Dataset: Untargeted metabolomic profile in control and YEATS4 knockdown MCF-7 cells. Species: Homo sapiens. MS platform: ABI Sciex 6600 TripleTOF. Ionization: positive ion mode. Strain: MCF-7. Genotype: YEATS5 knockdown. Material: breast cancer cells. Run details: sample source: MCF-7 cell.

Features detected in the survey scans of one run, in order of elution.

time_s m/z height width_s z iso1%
323 155.086 2.2e3 3 - -
323 335.108 2.2e3 4 1 17
323 213.131 2.0e3 12 - -
323 795.399 1.8e3 2 - -
323 500.292 1.4e3 3 - -
324 217.057 1.1e4 3 - -
324 188.029 5.7e3 4 - -
324 128.006 3.8e3 3 - -
324 464.281 3.8e3 4 - -
324 169.033 2.2e3 4 - -
324 239.040 1.7e3 3 - -
325 215.146 3.9e3 20 1 17
325 402.175 2.3e3 3 - -
325 143.122 1.6e3 3 - -
325 330.151 3.0e3 6 - -
325 295.113 2.4e3 6 - -
326 525.305 1.1e4 3 1 20
326 285.139 1.1e4 5 - -
326 825.413 8.2e3 3 - -
326 212.041 7.6e3 3 - -
326 563.257 7.5e3 3 1 28
326 115.053 6.7e3 5 - -
326 394.231 6.0e3 3 - -
326 694.340 5.7e3 3 1 29
326 339.072 3.0e3 3 - -
326 269.053 2.8e3 3 - -
326 87.057 2.6e3 5 - -
326 470.145 2.3e3 3 - -
326 172.035 2.2e3 4 - -
326 809.444 2.1e3 3 - -
326 585.240 1.6e3 3 - -
326 569.158 1.5e3 3 - -
326 686.352 1.4e3 3 - -
327 432.186 1.1e4 4 - -
327 285.024 6.5e3 3 - -
327 416.212 5.0e3 5 - -
327 178.092 2.8e3 5 - -
327 547.288 2.6e3 3 - -
327 132.681 1.9e3 2 - -
327 207.998 1.6e3 5 - -
327 537.189 1.5e3 5 - -
327 88.089 1.5e3 4 - -
327 303.110 1.3e3 5 - -
327 131.682 8.1e3 5 - -
327 171.040 1.3e3 4 - -
328 536.184 2.4e3 7 - -
328 189.130 1.0e4 3 - -
328 720.363 5.7e3 3 - -
328 152.027 4.9e3 5 - -
328 241.161 4.5e3 4 1 26
328 174.014 4.4e3 3 - -
328 126.095 4.0e3 3 - -
328 279.169 3.2e3 19 - -
328 160.102 2.3e3 4 - -
329 731.356 1.3e4 3 2 74
329 84.046 1.1e4 3 - -
329 116.074 6.8e3 4 - -
329 70.067 4.8e3 3 - -
329 158.122 4.3e3 4 - -
329 345.262 4.2e3 3 - -
329 176.045 3.8e3 3 - -
329 900.423 2.4e3 3 - -
330 335.108 1.4e4 3 1 15
330 742.849 8.3e3 2 1 19
330 180.008 6.4e3 3 - -
330 175.125 5.7e3 4 - -
330 321.056 5.4e3 2 - -
330 156.081 3.9e3 3 - -
330 230.194 3.6e3 3 - -
330 823.863 3.6e3 2 2 75
330 110.073 2.8e3 3 - -
330 210.092 2.7e3 3 - -
330 493.058 7.8e3 3 - -
331 274.921 1.3e4 3 - -
331 141.989 1.0e4 3 - -
331 291.988 9.2e3 3 - -
331 373.994 8.5e3 3 - -
331 223.997 7.3e3 3 - -
331 456.001 5.5e3 7 - -
332 410.054 1.1e4 6 - -
332 321.999 1.1e4 8 - -
332 256.023 7.7e3 8 - -
332 200.076 7.6e3 2 - -
332 84.966 3.7e3 10 - -
332 361.993 3.4e3 8 - -
332 518.004 3.2e3 7 - -
332 620.013 2.9e3 7 - -
332 538.006 2.7e3 3 - -
333 125.025 1.3e4 4 - -
333 486.012 8.7e3 7 - -
333 62.983 7.8e3 8 - -
333 430.122 7.5e3 4 - -
333 404.006 7.5e3 7 - -
333 493.428 2.5e3 6 - -
333 514.044 2.3e3 6 - -
333 526.006 2.3e3 7 - -
334 462.050 1.2e4 5 1 20
334 656.074 1.1e4 4 1 22
334 738.082 7.3e3 4 - -
334 902.099 4.9e3 4 - -
